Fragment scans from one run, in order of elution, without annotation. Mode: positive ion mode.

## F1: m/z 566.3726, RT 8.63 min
ions = [(566.373,100.0),(227.200,44.3),(283.266,5.5),(310.309,5.4),(563.896,4.8),(228.201,4.7),(282.280,4.7),(199.169,4.5),(255.215,3.8),(311.317,3.8),(89.061,3.3),(171.141,3.3),(564.401,3.0),(563.364,2.9),(127.111,2.8),(229.203,2.2),(460.447,2.2),(184.177,2.0)]

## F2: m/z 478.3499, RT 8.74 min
ions = [(227.200,100.0),(228.202,23.4),(283.267,21.5),(98.986,17.9),(87.042,14.6),(133.085,9.3),(184.186,8.4),(199.168,8.4),(311.302,8.4),(476.405,7.6),(177.109,6.7),(227.168,6.3),(125.065,6.1),(100.984,5.9),(271.234,5.7),(266.165,5.5),(83.085,5.3),(255.232,5.3)]

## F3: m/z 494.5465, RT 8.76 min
ions = [(98.985,100.0),(267.181,65.2),(157.128,53.0),(99.076,51.5),(100.990,48.5),(485.401,48.5),(488.302,47.0),(113.123,45.5),(492.547,40.9),(89.057,39.4),(255.227,37.9),(213.163,36.4),(99.116,33.3),(432.146,33.3),(457.342,33.3),(115.073,31.8),(240.143,31.8),(305.815,31.8)]

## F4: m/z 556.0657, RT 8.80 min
ions = [(553.409,100.0),(554.415,45.0),(117.091,19.4),(215.143,11.8),(81.029,11.1),(175.135,8.6),(233.174,8.3),(146.115,7.3),(124.093,5.8),(227.206,5.6),(553.273,5.1),(87.042,4.6)]

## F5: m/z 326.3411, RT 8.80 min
ions = [(326.345,100.0),(324.338,17.0),(121.060,14.1),(201.153,10.3),(81.071,8.4),(98.979,8.4),(289.212,7.7),(282.282,7.1),(309.266,6.4),(308.227,5.1)]

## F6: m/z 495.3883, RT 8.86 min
ions = [(98.983,100.0),(435.356,37.8),(267.171,26.6),(99.115,25.1),(492.549,22.8),(268.164,16.6),(457.338,16.6),(271.054,13.1),(135.075,12.7),(369.374,12.4),(477.267,11.2),(81.067,10.8),(297.158,10.4),(239.159,9.7),(85.100,8.9),(119.083,8.9),(112.999,8.5),(436.369,8.5)]

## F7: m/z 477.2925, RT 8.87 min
ions = [(98.984,100.0),(435.360,22.8),(267.169,12.1),(116.995,10.6),(421.227,5.4),(363.175,4.0)]

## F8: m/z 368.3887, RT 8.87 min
ions = [(368.392,100.0),(161.139,7.8),(197.161,6.9),(200.201,6.1),(349.324,5.8),(146.102,5.6),(130.126,4.6),(95.085,4.5),(351.118,3.7),(266.996,3.5),(294.135,3.5)]

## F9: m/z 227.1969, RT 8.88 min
ions = [(227.201,100.0),(137.130,8.9),(193.157,8.9),(210.155,8.9),(97.100,8.3)]

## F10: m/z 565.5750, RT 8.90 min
ions = [(565.569,100.0),(282.281,63.0),(283.283,43.3),(310.315,35.3),(117.088,32.5),(175.133,32.2),(299.306,25.6),(563.360,24.2),(311.312,13.8),(89.057,12.8),(296.306,12.8),(186.126,12.5),(228.202,12.5),(426.134,12.5),(309.326,12.1),(367.362,12.1),(562.326,12.1),(197.113,11.4)]

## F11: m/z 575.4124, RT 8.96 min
ions = [(117.091,100.0),(175.134,86.0),(233.176,70.3),(186.124,65.1),(244.167,30.6),(572.421,26.0),(215.145,22.0),(146.112,21.7),(331.215,20.1),(291.215,18.8),(313.201,18.2),(81.032,18.0),(204.155,14.7),(573.383,14.2),(199.169,12.9),(200.136,12.9),(181.128,11.5),(99.076,11.0)]

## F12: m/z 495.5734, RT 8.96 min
ions = [(98.983,100.0),(495.570,59.7),(116.994,30.5),(267.175,27.6),(85.101,20.0),(436.388,17.5),(242.279,14.5),(435.367,13.4),(458.351,13.1),(79.056,12.7),(268.156,12.0),(457.338,11.6),(89.056,10.5),(115.074,9.8),(267.152,9.8),(117.087,9.5),(100.987,8.4),(217.159,8.4)]

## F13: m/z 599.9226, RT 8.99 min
ions = [(227.200,100.0),(255.233,67.0),(283.266,28.4),(597.436,25.7),(87.042,17.1),(228.206,15.3),(175.138,14.4),(599.929,11.9),(557.263,11.6),(89.057,11.3),(189.113,11.3),(311.302,11.3),(353.912,11.0),(598.383,10.1),(121.101,9.5),(211.208,9.5),(273.193,9.2),(472.289,8.9)]

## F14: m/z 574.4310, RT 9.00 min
ions = [(117.091,100.0),(571.415,68.6),(233.176,41.4),(175.132,37.9),(215.142,34.6),(186.123,34.2),(572.427,27.4),(291.212,22.8),(99.082,21.6),(87.046,18.8),(204.152,18.4),(244.156,13.0),(227.201,11.6),(81.030,11.2),(485.344,10.9),(108.088,10.0),(331.229,10.0),(447.296,9.3)]

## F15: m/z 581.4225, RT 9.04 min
ions = [(227.202,100.0),(255.233,95.7),(579.545,62.3),(283.262,38.5),(282.284,36.4),(302.209,28.6),(186.127,26.9),(291.214,23.8),(579.259,23.8),(175.128,23.0),(244.167,22.1),(133.091,21.6),(117.091,20.8),(299.299,20.8),(318.323,19.9),(87.041,18.6),(579.425,18.6),(229.154,18.2)]

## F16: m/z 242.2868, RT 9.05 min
ions = [(85.099,100.0),(83.087,33.3),(226.177,32.2),(127.150,28.9),(215.074,23.3)]

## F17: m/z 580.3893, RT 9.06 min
ions = [(580.389,100.0),(227.202,20.8),(117.089,14.1),(255.232,13.6),(243.089,7.2),(273.182,7.1),(282.272,6.5),(578.406,6.5),(280.265,6.4),(192.116,6.0),(296.264,6.0),(577.393,6.0),(99.083,5.7),(466.300,5.5),(284.273,5.4),(312.308,5.3),(267.174,5.2),(299.315,5.2)]

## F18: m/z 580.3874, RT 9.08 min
ions = [(580.386,100.0),(255.235,31.2),(81.031,12.9),(282.276,12.7),(227.196,11.4),(215.147,10.6),(117.090,8.9),(563.544,8.8),(283.260,8.4),(175.136,7.9),(577.904,7.1),(186.124,6.8),(281.294,6.1),(578.872,6.0),(228.207,5.4),(578.422,5.3),(371.218,5.2),(577.463,5.2)]

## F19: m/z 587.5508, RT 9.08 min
ions = [(587.553,100.0),(117.090,13.1),(175.134,6.6),(585.377,6.5),(101.098,6.0),(475.182,5.2),(233.168,5.0),(531.251,4.6),(585.826,4.1),(146.118,4.0),(438.291,4.0),(258.205,3.9),(95.084,3.8),(279.163,3.8),(279.183,3.6),(278.290,3.5),(337.118,3.4),(585.590,3.4)]

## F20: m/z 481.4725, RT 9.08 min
ions = [(226.216,100.0),(481.478,63.1),(282.277,55.9),(299.306,24.8),(267.169,20.3),(254.247,19.3),(283.279,14.1),(243.250,12.1),(479.332,11.4),(228.227,10.5),(255.279,10.1),(87.044,9.8),(115.111,9.5),(253.259,9.5),(436.370,9.1),(225.240,8.8),(196.100,8.5),(163.911,8.2)]

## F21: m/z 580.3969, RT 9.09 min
ions = [(310.311,100.0),(117.090,91.2),(227.199,84.3),(302.208,61.8),(578.429,59.8),(313.289,58.8),(255.230,55.9),(256.233,52.9),(578.502,47.1),(175.133,45.1),(323.309,44.1),(164.158,41.2),(233.182,41.2),(87.038,35.3),(174.140,35.3),(291.214,35.3),(81.069,34.3),(371.225,34.3)]

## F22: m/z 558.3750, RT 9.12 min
ions = [(558.379,100.0),(124.088,42.1),(255.223,21.0),(227.202,18.3),(556.402,17.7),(515.319,13.7),(81.033,11.0),(555.418,10.7),(98.988,10.4),(556.863,8.2),(175.129,7.9),(536.859,7.9),(301.153,7.6),(357.146,7.6),(385.367,7.6),(203.127,7.3),(205.157,7.3),(117.091,7.0)]

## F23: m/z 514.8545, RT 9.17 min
ions = [(84.043,100.0),(255.229,49.5),(267.171,46.9),(227.215,46.1),(98.986,45.2),(200.178,29.6),(197.187,28.7),(228.201,28.7),(435.366,27.0),(436.373,26.1),(500.426,26.1),(513.344,26.1),(171.135,24.3),(256.267,24.3),(469.325,23.5),(205.124,22.6),(268.173,22.6),(253.228,21.7)]

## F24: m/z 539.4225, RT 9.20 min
ions = [(282.283,100.0),(539.427,39.5),(255.243,24.9),(299.304,20.0),(87.042,16.5),(537.529,15.3),(175.129,10.4),(284.295,10.4),(133.087,10.1),(83.088,9.2),(283.271,8.7),(155.085,8.5),(198.875,8.5),(121.104,8.2),(254.241,8.2),(311.302,7.5),(259.229,7.3),(285.007,7.3)]

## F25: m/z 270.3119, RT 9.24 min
ions = [(85.103,100.0),(173.133,56.7),(98.102,38.8),(268.258,35.8),(95.086,34.3),(100.987,25.4),(113.135,25.4)]

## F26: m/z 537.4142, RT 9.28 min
ions = [(537.414,100.0),(282.280,36.2),(283.281,10.1),(281.297,9.7),(198.911,6.5),(327.203,6.2),(89.062,5.7),(284.283,5.2),(371.102,5.2),(535.293,4.8),(299.302,4.1),(108.088,3.8),(331.079,3.7),(535.538,3.7),(145.086,3.6),(311.283,3.6),(473.253,3.6),(267.994,3.5)]

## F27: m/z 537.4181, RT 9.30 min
ions = [(537.411,100.0),(282.282,69.6),(283.290,20.8),(299.312,17.2),(281.297,16.0),(300.317,13.0),(534.572,12.5),(535.335,11.1),(535.751,8.5),(198.916,8.1),(453.227,7.7),(113.100,7.4),(175.132,7.4),(436.375,7.4),(90.061,7.2),(203.121,7.2),(335.340,7.2),(535.033,7.2)]

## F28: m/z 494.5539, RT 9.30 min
ions = [(98.985,100.0),(435.351,12.5),(242.285,12.2),(297.163,11.8),(133.086,11.5),(97.101,10.8),(267.168,10.8),(370.673,10.8),(426.776,9.0),(457.338,9.0),(150.898,8.2),(433.337,8.2),(436.378,8.2),(117.091,7.9),(123.120,7.9),(287.006,7.9),(175.146,7.5),(478.517,7.2)]

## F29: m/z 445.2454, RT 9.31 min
ions = [(445.243,100.0),(443.334,38.8),(443.301,15.3),(399.227,11.9),(266.305,9.1),(148.940,8.4),(125.058,7.9),(204.167,7.4),(182.040,6.7),(443.393,6.4),(163.036,6.2),(406.750,6.2),(228.204,5.9),(176.133,5.2),(430.091,4.4),(161.041,4.0)]

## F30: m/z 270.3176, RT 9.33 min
ions = [(270.316,100.0),(85.100,2.7),(107.080,2.6),(130.118,2.4),(156.018,2.3),(93.067,2.2)]

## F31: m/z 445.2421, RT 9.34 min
ions = [(445.241,100.0),(443.331,37.5),(341.194,8.9),(178.025,8.1),(331.297,5.9),(149.025,5.2),(256.265,5.2),(359.017,5.2),(366.123,5.2),(387.324,5.2),(251.182,4.7),(427.274,4.4),(399.239,4.2),(400.255,4.0),(429.088,4.0)]

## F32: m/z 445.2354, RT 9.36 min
ions = [(443.332,100.0),(443.296,79.0),(399.234,28.7),(255.235,18.8),(421.091,17.1),(284.145,16.6),(384.377,16.0),(79.053,10.5),(153.125,10.5),(443.149,10.5),(343.195,9.9),(443.241,9.4)]

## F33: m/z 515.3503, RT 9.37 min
ions = [(515.357,100.0),(267.169,11.3),(98.985,9.5),(513.535,8.0),(435.362,6.6),(512.511,6.6),(513.328,6.4),(208.112,6.2),(345.141,6.2),(83.019,5.8),(179.126,5.0),(116.991,4.7),(81.031,4.5),(280.167,4.5),(283.264,4.5),(512.398,4.5),(102.049,4.3),(176.967,4.3)]

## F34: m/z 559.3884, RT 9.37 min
ions = [(559.384,100.0),(124.088,35.2),(87.042,12.5),(117.093,7.6),(109.096,7.4),(175.133,7.2),(223.143,6.9),(227.203,6.9),(88.044,6.7),(119.085,6.7),(90.059,6.5),(310.306,6.2),(166.128,6.0),(437.388,6.0),(516.346,5.8),(557.416,5.8),(253.130,5.1),(173.121,4.9)]

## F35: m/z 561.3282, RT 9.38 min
ions = [(561.325,100.0),(559.383,80.3),(282.281,38.2),(310.314,28.1),(124.089,19.7),(283.281,17.0),(515.311,14.1),(117.091,11.8),(559.312,10.5),(559.511,8.8),(339.015,7.1),(289.240,6.5),(493.237,6.5),(265.240,6.3),(101.092,6.1),(133.064,6.1),(457.276,5.7),(98.982,5.5)]

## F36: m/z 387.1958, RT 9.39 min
ions = [(387.198,100.0),(341.197,27.8),(385.255,17.0),(91.053,10.5),(339.345,10.3),(385.375,9.2),(341.866,8.6),(127.073,6.8),(132.043,6.2),(285.009,5.7),(299.254,5.7),(209.011,5.4),(385.209,5.4),(138.138,4.6),(189.123,4.3)]

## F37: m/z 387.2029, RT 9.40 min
ions = [(387.199,100.0),(385.341,10.9),(339.341,8.8),(341.197,8.4),(304.071,7.9),(189.148,7.7),(385.258,7.7),(308.231,6.0),(223.070,4.9),(95.088,4.2),(126.102,4.2),(220.208,3.7)]

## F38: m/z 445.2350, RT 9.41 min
ions = [(443.334,100.0),(443.302,96.0),(399.260,24.2),(400.236,22.2),(204.151,20.9),(117.095,18.3),(397.244,15.0),(375.063,14.4),(353.222,13.7),(399.233,13.7),(219.139,12.4),(428.324,12.4),(399.205,11.8)]

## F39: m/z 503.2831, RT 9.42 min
ions = [(503.279,100.0),(501.368,14.3),(457.283,12.6),(500.364,12.1),(151.115,9.8),(311.284,9.8),(202.868,7.0),(351.189,7.0),(235.091,6.5),(309.279,6.2),(501.510,6.2),(500.207,5.9),(473.192,5.6),(497.280,5.6),(500.445,5.3),(125.092,4.8)]

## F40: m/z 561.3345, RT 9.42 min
ions = [(559.378,100.0),(282.279,48.3),(310.304,37.8),(515.319,31.3),(124.085,27.5),(327.331,20.7),(117.092,20.4),(457.281,16.7),(309.323,13.6),(183.130,13.3),(558.336,11.9),(131.109,11.6),(516.304,11.6),(108.086,11.2),(309.290,10.9),(311.292,10.9),(434.341,10.5),(558.370,10.5)]

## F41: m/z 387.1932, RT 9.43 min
ions = [(387.198,100.0),(385.252,19.9),(341.192,10.3),(339.778,9.4),(138.065,7.4),(143.125,6.9),(175.137,6.3),(283.319,5.8),(385.215,5.8),(241.161,5.6),(369.203,5.4),(385.303,4.9),(385.350,4.9),(295.195,4.7),(385.169,4.7),(222.231,4.3),(237.145,4.0),(317.187,4.0)]

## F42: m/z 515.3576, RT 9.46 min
ions = [(515.354,100.0),(84.045,12.9),(176.961,12.9),(98.982,11.4),(190.906,11.2),(283.263,8.8),(467.351,8.3),(255.237,7.8),(495.401,7.5),(428.271,6.3),(435.352,6.3),(512.489,6.1),(513.516,6.1),(389.224,5.8),(267.169,5.6),(349.272,5.6),(383.181,5.6),(469.319,5.4)]

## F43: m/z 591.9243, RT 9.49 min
ions = [(227.203,100.0),(310.309,75.5),(255.234,74.1),(589.432,67.6),(311.296,66.2),(589.401,48.9),(87.044,44.6),(588.415,43.2),(589.356,41.0),(284.266,40.3),(591.931,39.6),(117.089,37.4),(580.674,35.3),(309.321,30.2),(99.080,28.8),(175.139,28.8),(158.155,23.7),(211.242,23.7)]

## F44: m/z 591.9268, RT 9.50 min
ions = [(311.291,100.0),(310.306,60.6),(591.920,58.3),(175.132,49.2),(589.355,48.5),(87.046,47.0),(227.207,45.5),(101.102,37.9),(117.093,37.9),(255.241,37.9),(589.427,36.4),(157.120,25.0),(233.184,25.0),(405.197,24.2),(407.200,24.2),(590.395,24.2),(588.406,23.5),(101.052,22.7)]

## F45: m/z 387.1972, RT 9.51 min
ions = [(387.198,100.0),(385.260,21.5),(341.195,11.8),(81.069,6.8),(223.169,5.4),(283.145,4.8),(385.175,4.5),(255.241,4.3),(247.046,4.1),(205.197,3.3)]

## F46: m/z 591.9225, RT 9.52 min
ions = [(310.312,100.0),(311.307,70.4),(227.208,50.6),(589.373,39.5),(117.092,32.6),(589.436,31.4),(588.430,27.3),(87.045,22.1),(283.261,21.5),(590.392,20.3),(564.977,19.8),(573.415,19.8),(177.115,19.2),(265.192,19.2),(173.117,18.6),(427.961,18.0),(115.066,17.4),(385.358,17.4)]

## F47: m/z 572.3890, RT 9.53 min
ions = [(572.392,100.0),(569.391,12.1),(570.395,12.1),(87.039,10.7),(227.202,10.7),(553.428,9.1),(132.037,6.8),(527.376,6.8),(321.238,6.2),(284.197,6.0),(469.501,6.0),(217.123,5.8),(238.150,5.8),(117.086,5.6),(127.067,5.4),(199.166,5.4),(259.952,5.4),(458.988,5.4)]

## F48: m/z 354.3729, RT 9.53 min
ions = [(354.375,100.0),(338.355,10.7),(81.014,10.4),(133.090,9.8),(352.361,9.2),(81.068,8.6),(335.229,7.7),(170.150,7.4),(125.090,6.5),(121.094,5.3),(352.047,4.7)]

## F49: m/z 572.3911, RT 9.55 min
ions = [(572.391,100.0),(569.926,10.2),(313.343,8.6),(222.147,6.9),(531.310,6.9),(569.398,6.9),(369.256,6.5),(570.448,6.5),(284.259,6.1),(178.133,5.7),(457.250,5.7),(569.433,5.7),(475.259,5.6),(211.246,5.4),(218.991,5.4),(293.212,5.4),(309.283,5.4),(361.159,5.4)]

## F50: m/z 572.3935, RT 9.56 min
ions = [(572.391,100.0),(87.044,12.2),(227.201,11.5),(570.439,7.8),(133.085,7.6),(233.161,5.9),(569.485,5.2),(213.807,5.1),(327.177,4.4),(333.293,4.3),(567.473,4.1),(570.489,4.1),(141.094,4.0),(255.231,3.8),(554.440,3.8),(283.268,3.7),(569.415,3.6),(205.159,3.4)]

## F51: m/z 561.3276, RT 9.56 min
ions = [(559.381,100.0),(561.327,99.0),(282.279,49.4),(124.087,39.6),(310.308,35.7),(171.140,14.7),(516.317,13.9),(558.359,13.7),(309.321,13.5),(515.325,12.0),(479.326,8.8),(98.103,6.9),(117.085,6.5),(559.294,6.1),(85.100,5.7),(452.383,5.5),(160.821,5.3),(201.109,5.3)]

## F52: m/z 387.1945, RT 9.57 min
ions = [(385.254,100.0),(267.235,28.3),(339.360,28.3),(340.877,26.1),(341.202,23.9),(384.091,21.7),(341.169,17.4)]

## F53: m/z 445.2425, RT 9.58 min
ions = [(445.244,100.0),(443.333,64.2),(399.235,28.7),(443.286,16.2),(133.066,9.4),(443.194,9.4),(98.985,9.1),(137.103,9.1),(183.069,7.1),(359.022,7.1),(363.273,7.1),(140.045,6.5),(248.233,6.0),(165.165,5.4),(306.934,5.4),(227.204,5.1),(400.239,4.5)]

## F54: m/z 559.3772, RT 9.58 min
ions = [(559.383,100.0),(124.089,9.2),(457.274,9.2),(322.217,7.7),(81.032,7.6),(557.351,7.2),(511.345,5.9),(123.123,5.3),(261.170,5.3),(139.071,4.8),(203.127,4.8),(483.187,4.8),(85.099,4.4),(464.275,4.4),(516.331,4.4),(157.123,4.3),(215.169,3.9),(513.371,3.8)]

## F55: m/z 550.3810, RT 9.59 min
ions = [(117.090,100.0),(547.375,51.1),(548.311,45.6),(480.327,40.2),(244.161,37.0),(89.060,34.8),(265.941,34.8),(383.113,34.8),(155.190,33.7),(262.201,32.6),(295.280,32.6),(548.603,32.6),(175.139,31.5),(244.024,31.5),(186.127,30.4),(283.190,30.4),(428.780,30.4),(548.063,30.4)]

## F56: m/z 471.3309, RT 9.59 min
ions = [(471.328,100.0),(468.552,6.6),(214.263,6.5),(468.307,6.5),(349.258,6.3),(107.089,6.0),(423.326,4.2),(98.983,3.7),(299.211,3.7),(427.265,3.2),(430.978,3.2),(115.967,3.0),(189.190,3.0),(451.319,3.0)]

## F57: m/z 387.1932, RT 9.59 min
ions = [(387.197,100.0),(385.253,64.6),(385.300,11.0),(338.354,9.2),(307.345,9.0),(283.161,7.9),(92.062,7.7),(225.048,7.4),(339.348,6.9),(341.189,6.9),(267.108,6.4),(371.222,6.2),(336.950,5.9),(324.327,5.6),(327.942,5.4),(342.197,4.9)]

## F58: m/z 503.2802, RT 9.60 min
ions = [(503.283,100.0),(457.282,15.8),(399.234,13.2),(501.341,9.4),(400.226,9.1),(401.277,9.1),(501.408,8.6),(331.265,8.1),(500.466,7.5),(241.004,7.3),(311.289,7.3),(488.836,6.8),(462.337,6.5),(458.265,6.0),(284.262,5.7),(487.443,5.7),(204.149,5.5),(271.115,4.9)]

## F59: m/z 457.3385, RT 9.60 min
ions = [(457.341,100.0),(455.339,11.0),(307.191,5.3),(270.166,4.6),(271.121,4.5),(119.083,4.3),(327.180,3.8),(377.388,3.8),(289.153,3.5),(394.133,3.5),(200.209,3.3),(175.138,3.2),(261.081,3.2),(153.050,3.0),(190.905,2.5),(411.135,2.5)]

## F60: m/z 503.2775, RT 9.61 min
ions = [(503.280,100.0),(501.345,18.9),(258.751,6.6),(399.248,6.3),(263.234,5.8),(500.330,5.1),(243.121,5.0),(447.405,4.8),(81.070,4.3),(335.214,4.2),(310.281,4.0),(459.281,4.0),(101.061,3.8),(390.074,3.7),(357.188,3.3),(419.002,3.3),(501.527,3.2),(501.412,3.0)]

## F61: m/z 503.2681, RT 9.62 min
ions = [(501.350,100.0),(500.359,72.6),(501.317,64.3),(205.160,59.5),(311.288,57.1),(457.274,50.0),(198.011,39.3),(283.271,39.3),(458.279,35.7),(291.229,32.1),(81.071,29.8),(95.085,26.2),(169.041,25.0),(314.101,25.0),(400.233,23.8),(501.401,20.2)]

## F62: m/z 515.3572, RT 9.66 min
ions = [(98.982,100.0),(84.045,90.1),(513.521,58.0),(89.061,48.1),(498.875,34.4),(512.521,27.5),(513.317,26.7),(183.134,26.0),(257.258,26.0),(268.176,26.0),(341.184,24.4),(267.173,21.4),(176.965,19.8),(201.053,19.1),(513.206,19.1),(116.967,18.3),(321.124,17.6),(513.382,16.8)]

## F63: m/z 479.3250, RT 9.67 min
ions = [(98.984,100.0),(479.331,57.9),(435.367,24.3),(267.172,14.8),(476.301,13.3),(420.249,10.5),(436.303,9.3),(476.385,9.0),(98.861,8.0),(303.848,8.0),(432.145,7.8),(403.289,7.0),(99.016,6.5),(254.917,6.5),(311.135,6.0),(87.044,5.5),(92.057,5.5),(227.208,5.5)]

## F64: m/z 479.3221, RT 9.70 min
ions = [(98.985,100.0),(479.327,77.3),(267.169,30.9),(436.366,20.6),(435.354,19.0),(87.043,13.5),(116.996,9.0),(311.127,6.7),(119.001,5.1),(268.171,5.1),(140.009,4.8),(140.080,4.8),(284.266,4.6),(477.394,4.6),(203.122,4.4),(477.465,4.4),(251.047,4.3),(449.016,4.3)]

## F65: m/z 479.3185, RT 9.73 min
ions = [(98.984,100.0),(267.170,29.7),(477.294,12.9),(98.009,11.6),(271.261,10.6),(116.998,10.0),(435.331,9.7),(193.195,8.7),(100.986,8.4),(87.050,7.7),(421.200,7.7),(270.313,7.4),(311.131,7.1),(435.375,6.8),(329.147,5.8),(465.341,5.5),(285.184,5.2),(311.102,5.2)]

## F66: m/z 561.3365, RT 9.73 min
ions = [(559.377,100.0),(310.310,48.9),(559.529,35.5),(124.084,28.0),(227.209,21.5),(516.336,15.3),(282.269,15.0),(559.307,13.4),(515.317,10.9),(488.145,10.6),(558.137,8.4),(499.719,8.1),(553.903,8.1),(184.076,7.8),(255.242,7.8),(393.185,7.8),(457.278,7.8),(507.330,7.5)]

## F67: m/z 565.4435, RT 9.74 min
ions = [(282.280,100.0),(310.313,70.8),(117.096,26.0),(283.265,24.5),(327.335,24.5),(283.286,24.2),(562.322,22.7),(311.309,20.1),(281.302,17.4),(563.389,14.7),(562.378,14.2),(299.310,12.7),(89.061,11.8),(117.070,10.3),(101.059,9.1),(284.279,8.3),(400.237,8.3),(310.255,7.7)]

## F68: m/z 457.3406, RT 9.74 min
ions = [(457.347,100.0),(206.130,9.5),(411.274,9.2),(120.965,7.7),(133.101,7.7),(149.132,6.8),(455.291,6.8),(119.087,5.9),(353.230,5.9),(411.067,5.3),(397.256,5.0)]

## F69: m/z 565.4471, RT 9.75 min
ions = [(310.313,100.0),(565.447,98.3),(282.284,80.5),(562.338,35.2),(311.294,32.0),(281.295,29.1),(563.353,21.2),(516.315,17.4),(117.090,17.1),(312.314,15.7),(328.347,15.4),(309.340,14.2),(283.267,13.4),(327.330,11.6),(301.312,11.0),(542.333,9.6),(299.285,9.3),(133.087,8.4)]

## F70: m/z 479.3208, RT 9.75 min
ions = [(98.984,100.0),(479.323,68.9),(267.171,21.1),(435.359,20.7),(436.356,9.8),(268.178,8.8),(437.360,8.4),(116.994,7.9),(425.832,7.0),(155.110,6.1),(283.185,5.9),(229.282,5.7),(103.038,5.4),(203.123,5.4),(100.989,5.0),(182.871,4.5),(283.254,4.5),(311.133,4.5)]

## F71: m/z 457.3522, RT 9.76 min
ions = [(231.094,100.0),(289.002,96.7),(440.115,93.3),(353.235,83.3),(412.273,83.3),(221.091,76.6),(455.336,76.6),(455.442,76.6),(455.185,73.3),(372.966,56.6),(289.150,53.3)]

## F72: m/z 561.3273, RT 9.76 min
ions = [(561.324,100.0),(559.381,55.5),(309.322,14.4),(282.281,14.1),(175.135,9.5),(559.516,9.1),(124.082,7.7),(515.328,6.6),(558.392,6.3),(311.147,5.9),(311.371,5.9),(473.285,5.6),(281.238,5.5),(559.314,5.3),(128.070,4.7),(177.113,4.7),(457.268,4.7),(537.323,4.5)]

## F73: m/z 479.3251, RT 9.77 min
ions = [(98.983,100.0),(479.323,74.0),(267.171,9.6),(435.355,8.6),(116.991,7.7),(364.185,5.2),(466.398,5.2),(140.069,4.9),(268.193,4.7),(145.084,4.6),(80.973,4.4),(217.828,4.4)]

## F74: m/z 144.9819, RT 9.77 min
ions = [(121.966,100.0),(131.961,20.3),(144.982,18.3)]

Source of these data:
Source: Homo sapiens
MS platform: maXis
Study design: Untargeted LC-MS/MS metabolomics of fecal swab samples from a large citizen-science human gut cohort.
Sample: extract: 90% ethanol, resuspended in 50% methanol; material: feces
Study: AmericanGut3K dataset
